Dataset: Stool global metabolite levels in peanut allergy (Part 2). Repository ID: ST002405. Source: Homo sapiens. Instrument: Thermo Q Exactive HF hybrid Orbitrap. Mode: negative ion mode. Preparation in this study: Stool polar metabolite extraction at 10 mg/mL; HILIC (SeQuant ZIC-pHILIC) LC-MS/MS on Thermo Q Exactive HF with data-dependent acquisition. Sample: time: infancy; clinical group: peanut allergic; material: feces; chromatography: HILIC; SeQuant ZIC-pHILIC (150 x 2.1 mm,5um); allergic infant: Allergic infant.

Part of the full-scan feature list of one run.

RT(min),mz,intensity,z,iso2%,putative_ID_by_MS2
10.30,290.0884,4.6e6,1,1,
10.38,221.0664,4.2e5,1,-,
10.48,308.0990,2.5e7,1,1,
10.48,181.0712,5.3e6,1,1,
10.48,617.2047,8.1e5,1,5,C22H37N2O18-
10.48,84.0080,7.9e5,-,-,
10.48,285.1094,4.9e5,1,-,
10.48,330.0805,3.8e5,1,-,
10.50,207.0507,2.1e6,1,4,
10.50,237.0437,7.9e5,1,4,
10.53,219.0507,5.2e5,1,-,
10.62,174.0402,8.4e6,1,1,
10.62,209.0663,7.2e5,1,-,
10.62,151.0256,3.8e5,-,-,
10.66,112.9847,4.9e5,-,-,
10.71,145.0611,7.6e5,-,-,
10.78,175.0606,4.1e6,1,-,
10.78,188.0560,2.0e6,-,-,
10.78,230.0126,9.3e5,-,-,
10.78,100.9846,7.7e5,-,-,
10.80,231.0984,6.4e5,1,-,
10.80,272.1141,5.9e5,1,-,
10.82,284.1253,1.4e6,-,-,C12H18N3O5-
10.89,195.0506,2.1e7,1,1,
10.89,118.0499,5.1e6,1,-,
10.92,232.0824,1.4e6,1,-,
11.00,131.0340,2.4e6,1,-,
11.00,87.0441,1.4e6,-,-,
11.00,191.0557,7.7e5,-,-,
11.00,163.0727,6.6e5,-,-,
11.00,154.0616,5.9e5,1,26,
11.03,161.0073,3.8e5,1,-,
11.05,162.0765,7.0e5,1,-,
11.08,121.0286,3.9e5,1,-,
11.10,161.0448,4.2e7,1,1,
11.10,145.0498,2.5e6,1,-,
11.15,165.0186,5.3e6,1,1,
11.17,218.0667,1.8e6,1,-,
11.17,211.0819,1.4e6,1,-,
11.17,262.1043,1.0e6,1,-,
